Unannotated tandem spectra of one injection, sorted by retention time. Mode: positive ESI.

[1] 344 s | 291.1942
140.117:14 161.105:22 169.104:20 179.109:17 213.154:18 217.125:15 229.205:11 231.136:13 247.089:13 255.230:15 256.238:14 257.194:12 289.108:15 291.192:100

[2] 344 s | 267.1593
93.069:28 123.074:20 125.140:15 153.092:24 155.089:17 155.117:17 176.966:16 179.111:27 227.132:19 233.184:21 241.075:19 245.049:16 251.201:100 265.136:16

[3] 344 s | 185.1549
105.030:4 131.085:8 139.067:16 141.961:11 149.119:13 163.030:6 185.155:100

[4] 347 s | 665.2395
337.106:92 338.107:24 349.198:16 351.117:100 352.129:20 353.064:11 365.136:8 366.140:9 367.206:8 662.323:9 662.396:18 663.304:10 663.409:16 663.458:10

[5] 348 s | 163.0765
95.088:14 105.032:100 107.089:63

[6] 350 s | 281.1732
109.091:17 121.104:16 146.106:18 163.098:17 181.080:16 196.155:20 207.181:16 235.245:17 247.227:19 265.141:32 265.236:16 279.176:26 279.209:19 281.175:100

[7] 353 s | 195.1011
109.958:17 195.100:100

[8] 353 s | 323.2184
83.086:22 156.995:17 167.025:17 202.151:20 211.166:16 213.045:17 269.085:24 269.119:38 284.289:17 307.237:25 321.168:18 321.195:22 321.239:24 323.218:100

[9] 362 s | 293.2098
97.067:4 147.084:5 149.070:4 164.992:4 165.130:3 167.107:3 179.145:4 193.143:5 209.123:6 256.227:4 259.174:3 277.222:10 291.250:4 293.207:100

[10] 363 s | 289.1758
124.085:93 155.103:80 170.201:70 187.143:48 191.117:57 199.178:52 233.125:62 233.180:91 235.210:49 253.164:42 269.229:96 270.207:72 271.225:100 272.233:95

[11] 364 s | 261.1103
97.065:2 119.078:3 121.108:2 123.109:6 125.092:3 137.088:3 175.117:4 175.151:3 179.164:1 216.864:1 238.122:4 245.197:5 245.235:3 261.107:100

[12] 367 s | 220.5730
105.035:76 121.106:16 149.096:6 161.850:7 163.060:21 163.079:100 165.093:16 165.983:16 197.017:12 200.983:23 215.010:19

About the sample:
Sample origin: Homo sapiens
MS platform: maXis
Clinical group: deceased
Method: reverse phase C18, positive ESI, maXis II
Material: skin swab
Treatment: decomposition of donor body outdoors
Extract: 80% methanol
Project: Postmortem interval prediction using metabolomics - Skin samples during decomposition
